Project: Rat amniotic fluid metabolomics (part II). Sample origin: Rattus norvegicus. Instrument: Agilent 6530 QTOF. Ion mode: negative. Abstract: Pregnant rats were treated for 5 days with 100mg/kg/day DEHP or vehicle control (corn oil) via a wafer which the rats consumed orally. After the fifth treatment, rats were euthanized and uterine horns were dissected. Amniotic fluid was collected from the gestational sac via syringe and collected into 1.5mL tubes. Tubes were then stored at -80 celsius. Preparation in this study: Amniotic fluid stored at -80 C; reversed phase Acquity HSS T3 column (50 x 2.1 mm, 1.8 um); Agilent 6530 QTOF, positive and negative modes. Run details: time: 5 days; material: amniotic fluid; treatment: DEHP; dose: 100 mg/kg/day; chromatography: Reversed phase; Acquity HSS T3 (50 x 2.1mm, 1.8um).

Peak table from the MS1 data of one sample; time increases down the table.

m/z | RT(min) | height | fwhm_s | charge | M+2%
961.618 | 26.38 | 1.6e3 | 7 | - | -
340.203 | 26.38 | 1.1e3 | 27 | - | -
192.833 | 26.39 | 1.1e3 | 11 | - | -
190.904 | 26.40 | 9.5e2 | 7 | - | -
201.886 | 26.41 | 2.9e3 | 37 | - | -
378.921 | 26.41 | 9.5e2 | 5 | - | -
270.851 | 26.41 | 9.7e2 | 10 | - | -
149.919 | 26.42 | 1.7e3 | 93 | - | -
115.953 | 26.43 | 1.2e3 | 20 | - | -
169.835 | 26.43 | 1.1e3 | 21 | - | -
199.804 | 26.44 | 1.2e3 | 22 | - | -
197.808 | 26.45 | 2.0e3 | 29 | - | -
155.866 | 26.46 | 1.6e3 | 102 | - | -
917.625 | 26.46 | 1.1e3 | 3 | - | -
352.919 | 26.46 | 1.2e3 | 22 | - | -
278.889 | 26.46 | 9.3e2 | 3 | - | -
193.942 | 26.46 | 9.2e2 | 10 | - | -
207.923 | 26.47 | 1.7e3 | 18 | - | -
130.878 | 26.47 | 1.5e3 | 22 | - | -
289.917 | 26.47 | 1.2e3 | 20 | - | -
987.633 | 26.48 | 3.0e3 | 8 | 1 | 22
153.869 | 26.48 | 2.6e3 | 161 | - | -
159.947 | 26.48 | 2.0e3 | 13 | - | -
138.894 | 26.48 | 2.0e3 | 29 | - | -
203.972 | 26.48 | 1.4e3 | 15 | - | -
184.908 | 26.48 | 1.3e3 | 16 | - | -
218.954 | 26.49 | 1.3e3 | 9 | - | -
182.900 | 26.49 | 1.3e3 | 18 | - | -
428.185 | 26.49 | 9.1e2 | 7 | - | -
943.622 | 26.50 | 2.8e3 | 7 | 1 | 30
993.649 | 26.50 | 2.2e3 | 8 | 1 | 25
915.635 | 26.50 | 1.9e3 | 8 | 1 | 55
115.955 | 26.50 | 1.7e3 | 18 | - | -
303.898 | 26.50 | 1.1e3 | 13 | - | -
256.236 | 26.50 | 1.1e3 | 58 | - | -
231.930 | 26.51 | 1.1e3 | 14 | - | -
690.606 | 26.51 | 2.1e3 | 5 | 1 | -
983.621 | 26.51 | 1.1e3 | 9 | - | -
804.593 | 26.51 | 9.8e2 | 6 | - | -
977.604 | 26.51 | 9.7e2 | 7 | - | -
195.812 | 26.52 | 1.8e3 | 24 | - | -
379.268 | 26.52 | 1.4e3 | 69 | - | -
120.909 | 26.54 | 1.0e3 | 5 | - | -
278.873 | 26.55 | 1.0e3 | 4 | - | -
167.837 | 26.55 | 9.8e2 | 35 | - | -
629.491 | 26.57 | 2.4e3 | 6 | 1 | 48
754.357 | 26.57 | 1.3e3 | 6 | 1 | 106
159.944 | 26.57 | 1.1e3 | 3 | - | -
291.789 | 26.58 | 1.1e3 | 5 | - | -
328.888 | 26.58 | 9.3e2 | 5 | - | -
102.937 | 26.59 | 4.9e3 | 78 | - | -
339.200 | 26.60 | 3.9e3 | 90 | - | -
246.887 | 26.60 | 1.3e3 | 14 | - | -
268.853 | 26.63 | 1.3e3 | 25 | - | -
245.892 | 26.63 | 1.3e3 | 67 | - | -
340.203 | 26.63 | 1.1e3 | 19 | - | -
246.891 | 26.63 | 9.6e2 | 9 | - | -
192.926 | 26.63 | 9.5e2 | 7 | - | -
159.948 | 26.64 | 1.1e3 | 23 | - | -
270.852 | 26.64 | 1.0e3 | 7 | - | -
201.881 | 26.66 | 2.3e3 | 4 | - | -
328.890 | 26.66 | 1.2e3 | 36 | - | -
218.959 | 26.67 | 2.9e3 | 4 | - | -
966.999 | 26.67 | 1.5e3 | 3 | - | -
885.550 | 26.70 | 9.7e2 | 26 | - | -
184.906 | 26.70 | 9.2e2 | 5 | - | -
251.842 | 26.71 | 9.1e2 | 7 | - | -
289.833 | 26.72 | 1.2e3 | 10 | - | -
189.915 | 26.72 | 9.3e2 | 9 | - | -
379.266 | 26.73 | 1.1e3 | 7 | - | -
222.840 | 26.73 | 1.0e3 | 7 | - | -
225.799 | 26.73 | 1.0e3 | 20 | - | -
278.891 | 26.73 | 9.6e2 | 5 | - | -
184.911 | 26.73 | 9.5e2 | 6 | - | -
260.901 | 26.74 | 1.7e3 | 34 | - | -
166.923 | 26.74 | 1.6e3 | 89 | - | -
293.783 | 26.75 | 1.1e3 | 43 | - | -
271.836 | 26.76 | 1.0e3 | 10 | - | -
269.840 | 26.81 | 1.1e3 | 14 | - | -
231.870 | 26.82 | 1.4e3 | 20 | - | -
195.811 | 26.82 | 1.2e3 | 9 | - | -
246.889 | 26.84 | 1.2e3 | 16 | - | -
195.851 | 26.84 | 1.1e3 | 17 | - | -
158.892 | 26.84 | 1.1e3 | 52 | - | -
249.844 | 26.85 | 2.1e3 | 48 | - | -
199.851 | 26.86 | 2.3e3 | 69 | - | -
268.856 | 26.86 | 1.2e3 | 5 | - | -
222.840 | 26.87 | 1.1e3 | 6 | - | -
655.507 | 26.88 | 2.0e3 | 5 | 1 | 45
190.903 | 26.88 | 1.2e3 | 7 | - | -
138.895 | 26.89 | 1.2e3 | 9 | - | -
218.961 | 26.90 | 1.2e3 | 7 | - | -
689.535 | 26.90 | 1.0e3 | 5 | 1 | -
372.899 | 26.92 | 1.3e3 | 10 | - | -
227.201 | 26.92 | 1.1e3 | 57 | - | -
271.839 | 26.92 | 1.0e3 | 6 | - | -
465.304 | 26.92 | 1.4e3 | 50 | 1 | -
174.880 | 26.92 | 1.0e3 | 7 | - | -
833.674 | 26.92 | 9.5e2 | 8 | 1 | 34
679.506 | 26.93 | 1.4e3 | 8 | - | -
287.835 | 26.96 | 1.5e3 | 26 | 1 | -
189.917 | 26.96 | 1.0e3 | 5 | - | -
202.864 | 26.97 | 9.7e2 | 5 | - | -
215.874 | 26.97 | 9.3e2 | 7 | - | -
271.837 | 26.97 | 1.2e3 | 11 | - | -
508.874 | 26.97 | 9.3e2 | 11 | - | -
115.953 | 26.98 | 9.5e2 | 13 | - | -
218.958 | 26.99 | 1.3e3 | 11 | - | -
222.843 | 26.99 | 1.1e3 | 5 | - | -
138.892 | 27.00 | 1.2e3 | 6 | - | -
130.880 | 27.00 | 1.0e3 | 6 | - | -
269.839 | 27.01 | 1.1e3 | 7 | - | -
260.899 | 27.02 | 1.6e3 | 35 | - | -
219.836 | 27.02 | 1.4e3 | 34 | - | -
291.792 | 27.02 | 9.8e2 | 3 | - | -
195.851 | 27.03 | 1.2e3 | 22 | - | -
289.831 | 27.03 | 1.2e3 | 37 | - | -
248.966 | 27.04 | 1.6e3 | 87 | - | -
195.812 | 27.04 | 1.2e3 | 17 | - | -
369.240 | 27.04 | 9.2e2 | 22 | - | -
218.960 | 27.05 | 2.3e3 | 3 | 1 | -
845.677 | 27.05 | 1.9e3 | 9 | 1 | -
859.691 | 27.06 | 2.1e3 | 9 | 1 | -
203.885 | 27.06 | 1.7e3 | 18 | - | -
285.879 | 27.06 | 1.2e3 | 8 | - | -
189.915 | 27.06 | 1.1e3 | 3 | - | -
192.928 | 27.06 | 1.1e3 | 19 | - | -
298.859 | 27.06 | 1.1e3 | 6 | - | -
173.927 | 27.07 | 3.0e3 | 27 | - | -
201.883 | 27.07 | 2.5e3 | 18 | - | -
222.841 | 27.09 | 9.9e2 | 9 | - | -
195.848 | 27.10 | 1.2e3 | 4 | - | -
270.849 | 27.10 | 9.4e2 | 11 | - | -
197.809 | 27.13 | 1.3e3 | 10 | - | -
138.895 | 27.13 | 1.2e3 | 12 | - | -
285.877 | 27.14 | 1.5e3 | 14 | - | -
298.859 | 27.16 | 1.3e3 | 9 | - | -
232.912 | 27.17 | 1.2e3 | 5 | - | -
269.840 | 27.17 | 1.0e3 | 30 | - | -
858.693 | 27.18 | 9.5e2 | 9 | - | -
856.689 | 27.20 | 2.6e3 | 7 | - | -
184.909 | 27.20 | 1.2e3 | 32 | - | -
271.836 | 27.20 | 9.4e2 | 5 | - | -
162.933 | 27.21 | 9.2e2 | 22 | - | -
942.635 | 27.22 | 3.4e3 | 7 | 1 | 30
304.913 | 27.22 | 1.8e3 | 46 | - | -
846.662 | 27.22 | 2.7e3 | 8 | 1 | 48
857.687 | 27.22 | 1.8e3 | 8 | - | -
201.880 | 27.24 | 2.4e3 | 20 | - | -
260.903 | 27.24 | 1.5e3 | 5 | - | -
137.894 | 27.24 | 1.0e3 | 34 | - | -
190.903 | 27.24 | 9.5e2 | 4 | - | -
232.916 | 27.25 | 1.3e3 | 7 | - | -
222.844 | 27.25 | 1.1e3 | 4 | - | -
246.888 | 27.28 | 9.9e2 | 13 | - | -
287.836 | 27.29 | 1.6e3 | 36 | - | -
285.878 | 27.30 | 1.7e3 | 15 | - | -
219.837 | 27.31 | 1.1e3 | 10 | - | -
219.835 | 27.32 | 1.0e3 | 6 | - | -
657.580 | 27.33 | 9.6e2 | 7 | - | -
246.890 | 27.34 | 1.1e3 | 9 | - | -
259.872 | 27.35 | 1.8e3 | 41 | - | -
666.606 | 27.35 | 1.6e3 | 7 | 1 | -
752.551 | 27.37 | 3.5e3 | 7 | 1 | -
656.576 | 27.37 | 1.9e3 | 7 | - | -
189.919 | 27.37 | 9.4e2 | 5 | - | -
201.885 | 27.37 | 2.6e3 | 8 | - | -
231.870 | 27.40 | 1.6e3 | 49 | - | -
285.880 | 27.42 | 1.5e3 | 6 | - | -
197.809 | 27.42 | 1.0e3 | 15 | - | -
137.892 | 27.42 | 1.3e3 | 22 | - | -
219.838 | 27.43 | 1.1e3 | 9 | - | -
268.859 | 27.43 | 9.8e2 | 10 | - | -
278.904 | 27.44 | 1.0e3 | 7 | - | -
135.896 | 27.45 | 2.4e3 | 83 | - | -
289.831 | 27.45 | 1.1e3 | 30 | - | -
174.878 | 27.45 | 9.2e2 | 13 | - | -
190.904 | 27.47 | 9.7e2 | 17 | - | -
232.913 | 27.47 | 1.4e3 | 17 | - | -
298.860 | 27.48 | 1.2e3 | 32 | - | -
207.921 | 27.48 | 1.0e3 | 34 | - | -
222.844 | 27.48 | 9.1e2 | 10 | - | -
378.917 | 27.49 | 1.3e3 | 152 | - | -
328.889 | 27.52 | 9.6e2 | 23 | - | -
184.903 | 27.52 | 9.8e2 | 6 | - | -
138.898 | 27.53 | 9.7e2 | 3 | - | -
248.964 | 27.54 | 1.0e3 | 3 | - | -
195.812 | 27.54 | 9.4e2 | 5 | - | -
682.591 | 27.55 | 4.9e3 | 7 | 1 | 44
692.621 | 27.55 | 3.6e3 | 7 | 1 | -
158.892 | 27.56 | 1.2e3 | 61 | - | -
260.903 | 27.56 | 1.2e3 | 5 | - | -
201.883 | 27.57 | 2.0e3 | 5 | - | -
339.199 | 27.57 | 1.1e3 | 16 | - | -
300.900 | 27.59 | 1.0e3 | 44 | - | -
219.839 | 27.60 | 9.1e2 | 5 | - | -
222.841 | 27.61 | 1.1e3 | 18 | - | -
346.898 | 27.61 | 1.0e3 | 12 | - | -
285.877 | 27.62 | 1.4e3 | 18 | - | -
414.888 | 27.63 | 1.1e3 | 103 | - | -
